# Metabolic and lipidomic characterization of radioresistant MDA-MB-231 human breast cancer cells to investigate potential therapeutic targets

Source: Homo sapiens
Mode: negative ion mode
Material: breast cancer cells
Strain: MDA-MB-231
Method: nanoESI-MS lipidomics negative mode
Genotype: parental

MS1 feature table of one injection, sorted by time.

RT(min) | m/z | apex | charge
0.70 | 859.5 | 2.5e3 | -
0.70 | 1034.9 | 2.4e3 | -
0.70 | 616.1 | 6.0e3 | -
0.70 | 508.6 | 4.2e3 | -
0.70 | 632.9 | 3.5e3 | -
0.70 | 589.1 | 4.7e3 | -
0.70 | 594.8 | 3.8e3 | -
0.70 | 783.9 | 3.2e3 | -
0.70 | 592.1 | 4.6e3 | -
0.70 | 591.1 | 4.0e3 | -
0.70 | 749.6 | 3.0e3 | -
0.70 | 812.4 | 2.5e3 | -
0.70 | 1042.7 | 2.4e3 | -
0.70 | 759.8 | 5.7e3 | -
0.70 | 864.6 | 4.8e3 | 1
0.70 | 552.1 | 3.0e3 | -
0.70 | 774.2 | 2.6e3 | -
0.71 | 718.6 | 4.1e3 | -
0.71 | 632.9 | 2.9e3 | -
0.71 | 626.2 | 2.5e3 | -
0.71 | 785.3 | 5.5e3 | -
0.71 | 807.5 | 5.1e3 | -
0.71 | 593.5 | 4.4e3 | -
0.71 | 551.1 | 3.5e3 | -
0.71 | 598.3 | 2.8e3 | -
0.71 | 1038.6 | 2.7e3 | -
0.71 | 1012.6 | 2.3e3 | -
0.71 | 558.5 | 5.5e3 | -
0.71 | 511.0 | 5.3e3 | -
0.71 | 809.3 | 4.6e3 | -
0.71 | 790.4 | 4.4e3 | -
0.71 | 1062.5 | 2.6e3 | -
0.71 | 508.2 | 2.5e3 | -
0.71 | 601.1 | 2.4e3 | -
0.71 | 834.0 | 2.3e3 | -
0.71 | 759.2 | 5.1e3 | -
0.71 | 560.0 | 5.0e3 | -
0.71 | 509.7 | 4.6e3 | -
0.71 | 818.4 | 4.5e3 | -
0.71 | 569.4 | 3.5e3 | -
0.71 | 722.6 | 3.1e3 | -
0.71 | 613.6 | 2.8e3 | -
0.71 | 596.3 | 6.2e3 | -
0.71 | 631.1 | 3.9e3 | -
0.71 | 617.1 | 3.6e3 | -
0.71 | 540.1 | 3.4e3 | -
0.71 | 1064.8 | 2.7e3 | -
0.71 | 600.1 | 2.7e3 | -
0.71 | 1066.2 | 2.6e3 | -
0.72 | 582.5 | 4.8e3 | -
0.72 | 863.3 | 3.9e3 | -
0.72 | 549.1 | 2.8e3 | -
0.72 | 804.5 | 2.7e3 | -
0.72 | 630.3 | 2.5e3 | -
0.72 | 509.9 | 2.5e3 | -
0.72 | 758.2 | 5.3e3 | -
0.72 | 762.3 | 3.1e3 | -
0.72 | 746.6 | 2.9e3 | -
0.72 | 511.9 | 2.7e3 | -
0.72 | 1068.0 | 2.3e3 | -
0.72 | 583.5 | 6.3e3 | -
0.72 | 807.4 | 6.0e3 | -
0.72 | 784.8 | 4.4e3 | -
0.72 | 784.1 | 4.2e3 | -
0.72 | 777.4 | 3.0e3 | -
0.72 | 642.1 | 2.8e3 | -
0.72 | 600.1 | 2.7e3 | -
0.72 | 557.0 | 5.3e3 | -
0.72 | 863.8 | 5.2e3 | -
0.72 | 790.8 | 3.8e3 | -
0.72 | 569.2 | 3.3e3 | 1
0.72 | 776.6 | 3.1e3 | -
0.72 | 507.2 | 2.7e3 | -
0.72 | 838.6 | 2.3e3 | -
0.73 | 835.5 | 5.9e3 | -
0.73 | 511.2 | 5.4e3 | -
0.73 | 538.5 | 5.2e3 | -
0.73 | 1066.6 | 3.9e3 | -
0.73 | 784.1 | 3.5e3 | -
0.73 | 810.3 | 3.4e3 | -
0.73 | 762.6 | 2.9e3 | -
0.73 | 582.5 | 5.1e3 | -
0.73 | 533.0 | 3.2e3 | -
0.73 | 597.9 | 2.5e3 | -
0.73 | 623.6 | 2.3e3 | -
0.73 | 608.4 | 6.3e3 | -
0.73 | 616.1 | 5.2e3 | -
0.73 | 630.9 | 3.4e3 | -
0.73 | 632.4 | 3.3e3 | -
0.73 | 810.8 | 3.1e3 | -
0.73 | 1038.7 | 2.9e3 | -
0.73 | 864.8 | 2.8e3 | -
0.73 | 832.6 | 2.3e3 | -
0.73 | 510.1 | 3.9e3 | -
0.73 | 1066.0 | 2.8e3 | -
0.73 | 1064.2 | 2.5e3 | -
0.73 | 593.3 | 3.6e3 | -
0.73 | 512.1 | 3.1e3 | -
0.73 | 812.3 | 2.9e3 | -
0.73 | 1014.3 | 2.6e3 | -
